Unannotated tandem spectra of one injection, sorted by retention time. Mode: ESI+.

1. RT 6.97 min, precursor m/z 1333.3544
dominant [> 60 %]: 429.0866
major [25–60 %]: 221.0869,355.0695
minor [5–25 %]: 281.0492,503.0982
trace [≤ 5 %]: 295.1049

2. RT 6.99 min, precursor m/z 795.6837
dominant [> 60 %]: 496.4011
minor [5–25 %]: 69.0707,493.9549,497.4008,606.5440
trace [≤ 5 %]: 109.1000,111.1165,155.1067,356.3539,607.5765,652.5323,736.5598,753.5345

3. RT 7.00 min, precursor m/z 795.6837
dominant [> 60 %]: 496.3969,795.6788
minor [5–25 %]: 65.0876,200.9557,266.2822,497.4011,522.4218,563.0663,606.5462,654.5571
trace [≤ 5 %]: 85.0639,107.0860,184.0710,778.6514

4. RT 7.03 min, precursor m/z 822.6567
dominant [> 60 %]: 184.0732,278.2848,642.6199,681.5822
major [25–60 %]: 105.0694,454.4086,604.5259,649.5227,660.6209,764.5939,809.6376
minor [5–25 %]: 185.0728,643.5994,811.6457

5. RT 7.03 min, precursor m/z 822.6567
dominant [> 60 %]: 822.6490
minor [5–25 %]: 149.0922,184.0719,185.0749,510.3894,660.6301,726.0151,763.6442,805.4382,809.6494
trace [≤ 5 %]: 164.0085,549.4387,553.5048,638.5856

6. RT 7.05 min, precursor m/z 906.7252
dominant [> 60 %]: 571.4680,889.6971
major [25–60 %]: 135.0799,533.4279,545.4539,577.5086,587.4587,590.4880,627.4615,632.5001,871.7377,890.6942
minor [5–25 %]: 561.4496,824.6699

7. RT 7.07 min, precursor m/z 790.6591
dominant [> 60 %]: 184.0741
minor [5–25 %]: 185.0763
trace [≤ 5 %]: 164.0107,679.5575

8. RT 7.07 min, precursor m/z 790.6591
dominant [> 60 %]: 184.0721
major [25–60 %]: 185.0764
minor [5–25 %]: 164.0054,462.3008,517.4006,650.7134,675.5853
trace [≤ 5 %]: 221.1542,672.8694,730.2628

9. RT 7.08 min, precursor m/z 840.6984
dominant [> 60 %]: 184.0740
minor [5–25 %]: 146.9829,185.0768,250.2540,278.2864,611.4712,642.6205,660.6212,661.6820,822.6813,823.6774
trace [≤ 5 %]: 255.2115,764.5763,781.5578

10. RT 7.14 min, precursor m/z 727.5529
dominant [> 60 %]: 645.5424
minor [5–25 %]: 104.9929,177.1099,281.0179,403.2831,646.5450,727.5452
trace [≤ 5 %]: 197.0825,389.2939

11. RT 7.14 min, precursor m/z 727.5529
dominant [> 60 %]: 645.5429
minor [5–25 %]: 85.1018,197.0829,198.0815,646.5467,727.5564
trace [≤ 5 %]: 161.1360,183.1043,550.0221,645.4904,667.5211

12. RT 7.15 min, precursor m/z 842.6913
dominant [> 60 %]: 184.0731
minor [5–25 %]: 185.0739
trace [≤ 5 %]: 95.0860,125.0015,283.1309,333.2773,369.3492,546.4514,702.5553,824.7006

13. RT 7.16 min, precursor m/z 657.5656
dominant [> 60 %]: 418.0359,440.3821,468.4125
major [25–60 %]: 67.0535,157.0977,269.2251,341.0184,639.6436,640.5922
minor [5–25 %]: 95.0831,263.2385,439.3730,459.2885,478.0013

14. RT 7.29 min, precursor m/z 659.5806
dominant [> 60 %]: 274.2535,642.6166
major [25–60 %]: 145.0969,642.4933
minor [5–25 %]: 222.1115,643.4537

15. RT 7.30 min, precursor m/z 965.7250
dominant [> 60 %]: 965.7231
major [25–60 %]: 930.7604
minor [5–25 %]: 341.0104,358.0670,389.2693,505.1102,538.4108,554.1509,590.4871,600.5015,618.5173,649.5174,777.6780,948.7707

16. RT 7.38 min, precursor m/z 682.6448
dominant [> 60 %]: 327.2905,395.3547,647.6016
minor [5–25 %]: 97.1026,299.2583,328.2923,355.3156,383.3504,396.3587,409.3601,410.3705,423.3842,648.6228,664.6633

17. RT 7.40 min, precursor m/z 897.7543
dominant [> 60 %]: 615.4964,780.6132
major [25–60 %]: 69.0697,561.4778,617.5075,619.4497,778.6107,792.4907,838.6552
minor [5–25 %]: 184.0711,552.5067,617.0643,639.5034,641.5065

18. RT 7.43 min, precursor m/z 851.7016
dominant [> 60 %]: 851.7015
minor [5–25 %]: 221.1932,231.2133,261.2214,271.2077,523.5288,557.4492,578.4869,578.5186,579.5005,664.9599,684.6625,792.6196,834.7260

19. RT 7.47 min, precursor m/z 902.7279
dominant [> 60 %]: 902.7211
major [25–60 %]: 81.0689,620.5209
minor [5–25 %]: 175.1454,229.1534,267.2104,279.2277,557.4589,584.4702,587.5080,590.9012,601.5171,867.7453,885.7551

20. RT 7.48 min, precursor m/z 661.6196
dominant [> 60 %]: 661.6120
minor [5–25 %]: 265.2717,278.2842,361.3126,564.7656

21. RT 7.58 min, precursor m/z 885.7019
dominant [> 60 %]: 885.6906
minor [5–25 %]: 491.4028,599.4927,868.7217
trace [≤ 5 %]: 589.4883,602.5317,867.7734

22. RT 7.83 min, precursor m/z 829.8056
dominant [> 60 %]: 570.5418
major [25–60 %]: 523.4670
minor [5–25 %]: 344.2016,499.4518,571.5424
trace [≤ 5 %]: 103.1418,184.0741,187.1287,261.2207,272.2898,282.3163,299.2553,524.4659,829.8111

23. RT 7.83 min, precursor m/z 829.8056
dominant [> 60 %]: 570.5424
major [25–60 %]: 523.4704
minor [5–25 %]: 85.0994,339.2884,493.8119,571.5452
trace [≤ 5 %]: 524.4772,570.9360,814.4625

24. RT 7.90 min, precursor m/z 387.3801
dominant [> 60 %]: 91.0542,296.3286
minor [5–25 %]: 296.7570

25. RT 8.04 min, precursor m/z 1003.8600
dominant [> 60 %]: 659.5931
major [25–60 %]: 135.1178,311.2345
minor [5–25 %]: 71.0835,83.0843,95.0836,147.1162,239.1752,293.2197,395.3519,618.5170,649.5134,705.5746,705.6360

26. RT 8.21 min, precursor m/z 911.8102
dominant [> 60 %]: 911.8048
minor [5–25 %]: 222.0903,222.1947,225.1218,328.1806,551.4948,635.5995
trace [≤ 5 %]: 555.5174

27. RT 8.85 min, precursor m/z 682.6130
dominant [> 60 %]: 413.3084
major [25–60 %]: 143.0152
minor [5–25 %]: 73.0285,87.0246,161.0245,277.1913,431.3224,622.8735,665.4557,682.6073
trace [≤ 5 %]: 412.1978

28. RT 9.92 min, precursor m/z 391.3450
dominant [> 60 %]: 149.0233
major [25–60 %]: 280.0977
minor [5–25 %]: 100.1137,195.1245

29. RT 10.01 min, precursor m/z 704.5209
dominant [> 60 %]: 89.0595,177.1130,184.0717,221.1356,503.3101,704.5255
major [25–60 %]: 497.4114

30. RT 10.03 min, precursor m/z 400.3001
dominant [> 60 %]: 76.0759,121.0605,355.2216
major [25–60 %]: 193.0993,277.0378,297.2941
minor [5–25 %]: 340.0977

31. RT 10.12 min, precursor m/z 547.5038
dominant [> 60 %]: 107.0492,419.3544
major [25–60 %]: 149.0603,167.0705
minor [5–25 %]: 121.0731,125.0576,285.1319,475.4149
trace [≤ 5 %]: 100.1091,221.1190,272.3225,419.2956,420.1794,449.3633

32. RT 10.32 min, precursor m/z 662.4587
dominant [> 60 %]: 495.2646,551.3284,607.3911
minor [5–25 %]: 100.1098,230.2171,359.2943,439.2026,537.5474
trace [≤ 5 %]: 83.0846,117.0892

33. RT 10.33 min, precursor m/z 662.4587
dominant [> 60 %]: 551.3312,607.3882
minor [5–25 %]: 100.1110,133.0855,363.2919,367.3180,439.2065,495.2687,512.2168

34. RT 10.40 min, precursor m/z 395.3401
dominant [> 60 %]: 89.0608,239.1498
major [25–60 %]: 133.0861
minor [5–25 %]: 85.1009,195.1244,196.1259,311.2323,379.3065
trace [≤ 5 %]: 151.0981

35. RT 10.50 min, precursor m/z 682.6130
dominant [> 60 %]: 143.0162
major [25–60 %]: 89.0062,115.0197,534.1987
minor [5–25 %]: 100.1153,413.3082
trace [≤ 5 %]: 139.0513

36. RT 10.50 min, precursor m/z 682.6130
dominant [> 60 %]: 143.0154,413.3091
major [25–60 %]: 115.0220
minor [5–25 %]: 89.0048,161.0262
trace [≤ 5 %]: 119.0838,431.3363

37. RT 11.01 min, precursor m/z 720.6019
dominant [> 60 %]: 307.0617,452.3307
major [25–60 %]: 234.1076,615.4354
minor [5–25 %]: 667.4086

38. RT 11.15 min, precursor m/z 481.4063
dominant [> 60 %]: 283.1769
minor [5–25 %]: 89.0611,389.3068

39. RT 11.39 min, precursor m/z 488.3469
dominant [> 60 %]: 346.3376

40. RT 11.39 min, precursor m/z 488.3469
dominant [> 60 %]: 75.0554
major [25–60 %]: 149.0241,177.1095
minor [5–25 %]: 235.2138

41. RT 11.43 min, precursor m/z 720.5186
dominant [> 60 %]: 471.2302
major [25–60 %]: 302.1770,397.2787
minor [5–25 %]: 717.3405

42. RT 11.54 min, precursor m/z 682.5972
dominant [> 60 %]: 115.0213
major [25–60 %]: 89.0058,143.0157,161.0298
minor [5–25 %]: 225.1430,334.2083,365.2352,413.3103,567.3850

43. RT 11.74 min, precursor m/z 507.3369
dominant [> 60 %]: 209.1171
major [25–60 %]: 135.0831,173.0977,214.1767,251.1634
minor [5–25 %]: 239.1395,265.1710
trace [≤ 5 %]: 73.0644

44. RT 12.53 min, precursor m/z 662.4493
dominant [> 60 %]: 551.3284,607.3932
major [25–60 %]: 495.2660
minor [5–25 %]: 230.2450,307.1858,608.2164
trace [≤ 5 %]: 439.8176

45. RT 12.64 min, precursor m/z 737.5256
dominant [> 60 %]: 76.0754
minor [5–25 %]: 74.0803

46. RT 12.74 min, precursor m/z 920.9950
dominant [> 60 %]: 444.1448
major [25–60 %]: 267.2071,293.2238,621.4775

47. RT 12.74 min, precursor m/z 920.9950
dominant [> 60 %]: 89.0407,258.2841
major [25–60 %]: 576.5153,903.7210

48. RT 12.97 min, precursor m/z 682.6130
dominant [> 60 %]: 115.0220
major [25–60 %]: 251.1125
minor [5–25 %]: 111.0801,143.0181,155.0690,413.3090,608.3245

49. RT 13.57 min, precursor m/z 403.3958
dominant [> 60 %]: 237.1470,272.0837
major [25–60 %]: 228.9161
minor [5–25 %]: 80.9443,197.0743,197.9771,296.3357,386.2270

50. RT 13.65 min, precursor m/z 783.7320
dominant [> 60 %]: 360.3640,388.3962
major [25–60 %]: 268.9965,361.3666,724.4929
minor [5–25 %]: 100.1106,221.1413,389.3954,392.9876,402.9651,452.9500,636.9713,640.9619
trace [≤ 5 %]: 578.5220

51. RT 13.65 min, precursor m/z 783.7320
dominant [> 60 %]: 360.3632,388.3920
major [25–60 %]: 361.3705,394.9891,783.7211
minor [5–25 %]: 104.9928,373.1569,683.9740,684.4016,723.5076
trace [≤ 5 %]: 654.9756

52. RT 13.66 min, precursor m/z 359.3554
dominant [> 60 %]: 91.0546,268.3009

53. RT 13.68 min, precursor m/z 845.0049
dominant [> 60 %]: 515.0095,517.0141,680.9888
major [25–60 %]: 361.3680,516.9771,517.9818,681.9880,762.9847
minor [5–25 %]: 104.9942,228.9847,516.0113,598.9821,740.9752,786.5995

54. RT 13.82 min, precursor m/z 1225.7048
dominant [> 60 %]: 515.0049
major [25–60 %]: 268.9905,679.0117,843.0121
minor [5–25 %]: 433.0091,597.0073,633.0118,761.0146,925.0032,993.9990,1007.0164,1089.0209,1091.0184
trace [≤ 5 %]: 926.0433

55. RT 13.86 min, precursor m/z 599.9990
dominant [> 60 %]: 268.9988
minor [5–25 %]: 89.0601,107.9659,270.0047,271.0067,271.9727,353.0941,433.0059,490.9649,507.5608,518.0131
trace [≤ 5 %]: 352.2070

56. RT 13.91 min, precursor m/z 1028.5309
dominant [> 60 %]: 515.0114,638.9991
major [25–60 %]: 268.8694,268.9992,392.9898,433.0018,474.9930,556.9938,598.9802,803.0038
minor [5–25 %]: 187.9988,453.1554,721.0026,864.9821

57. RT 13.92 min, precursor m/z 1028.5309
dominant [> 60 %]: 433.0033
major [25–60 %]: 268.9993,515.0093,679.0090,721.0042,1007.0234,1019.6709
minor [5–25 %]: 270.0016,597.0084,843.0202,863.4771,925.0193,997.9312,1008.9831

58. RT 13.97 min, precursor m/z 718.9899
dominant [> 60 %]: 268.9989
minor [5–25 %]: 244.9522,450.9450,462.2084,494.9604
trace [≤ 5 %]: 433.0005

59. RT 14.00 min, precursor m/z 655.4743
dominant [> 60 %]: 244.9574
major [25–60 %]: 186.9975,268.9981
minor [5–25 %]: 96.9209,147.0806,228.9838,460.9774
trace [≤ 5 %]: 432.9925

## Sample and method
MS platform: 6560 Q-TOF LC/MS
Study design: Untargeted LC-HRMS lipidomics platform applied to zebrafish liver tissue.
Run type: pooled QC
Project: Lipidomics of zebrafish liver tissues
Keywords: lipidomics
